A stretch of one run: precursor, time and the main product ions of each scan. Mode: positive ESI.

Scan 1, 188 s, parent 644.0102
mz: [274.067, 292.949, 321.794, 385.448, 412.956, 463.884, 533.135, 576.945, 623.948, 644.013]
relInt: [9, 8, 7, 8, 9, 7, 11, 7, 10, 100]

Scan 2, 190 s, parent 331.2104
mz: [198.882, 266.992, 284.200, 288.953, 291.988, 297.681, 318.001, 324.901, 329.208, 331.209]
relInt: [12, 12, 12, 10, 12, 10, 10, 15, 13, 100]

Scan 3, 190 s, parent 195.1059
mz: [74.931, 135.042, 170.026, 170.997, 176.929, 177.029, 179.110, 190.957]
relInt: [23, 100, 37, 19, 23, 40, 40, 18]

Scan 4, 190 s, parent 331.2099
mz: [105.030, 149.062, 150.059, 179.051, 231.064, 232.853, 276.289, 308.063, 329.198, 331.209]
relInt: [7, 10, 9, 8, 6, 6, 10, 7, 13, 100]

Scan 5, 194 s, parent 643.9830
mz: [206.031, 333.008, 421.383, 484.843, 505.319, 511.013, 525.621, 576.505, 598.842, 641.019]
relInt: [85, 94, 85, 94, 88, 85, 88, 85, 85, 100]

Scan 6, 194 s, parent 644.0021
mz: [302.874, 361.085, 366.780, 493.251, 526.555, 530.892, 546.580, 571.845, 605.508, 644.012]
relInt: [10, 7, 6, 7, 7, 6, 7, 11, 6, 100]

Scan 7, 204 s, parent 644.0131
mz: [276.941, 309.956, 372.390, 376.928, 398.272, 433.299, 470.069, 492.957, 599.212, 644.009]
relInt: [11, 12, 12, 11, 12, 10, 11, 12, 11, 100]

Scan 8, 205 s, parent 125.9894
mz: [84.934, 84.959, 102.969, 111.042, 112.966, 120.980]
relInt: [5, 100, 19, 5, 6, 6]

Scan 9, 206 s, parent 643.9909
mz: [143.080, 189.086, 282.897, 312.917, 336.080, 434.159, 443.163, 515.853, 516.852, 569.167]
relInt: [80, 69, 64, 67, 67, 73, 73, 71, 100, 84]

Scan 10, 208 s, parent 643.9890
mz: [328.792, 425.811, 434.425, 477.874, 505.281, 507.858, 563.100, 564.057, 622.042, 642.319]
relInt: [70, 74, 74, 81, 79, 84, 88, 77, 100, 67]

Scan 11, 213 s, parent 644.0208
mz: [131.116, 230.945, 274.861, 330.872, 340.944, 564.387, 564.934, 622.038, 632.069, 644.016]
relInt: [10, 9, 12, 10, 10, 9, 12, 12, 10, 100]

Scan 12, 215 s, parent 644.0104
mz: [161.009, 348.025, 423.431, 476.651, 477.866, 544.256, 591.964, 603.026, 642.358, 644.007]
relInt: [11, 16, 11, 13, 12, 15, 12, 14, 13, 100]

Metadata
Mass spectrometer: impact
Run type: blank
Method: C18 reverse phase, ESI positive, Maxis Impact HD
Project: Malawi Legume Study
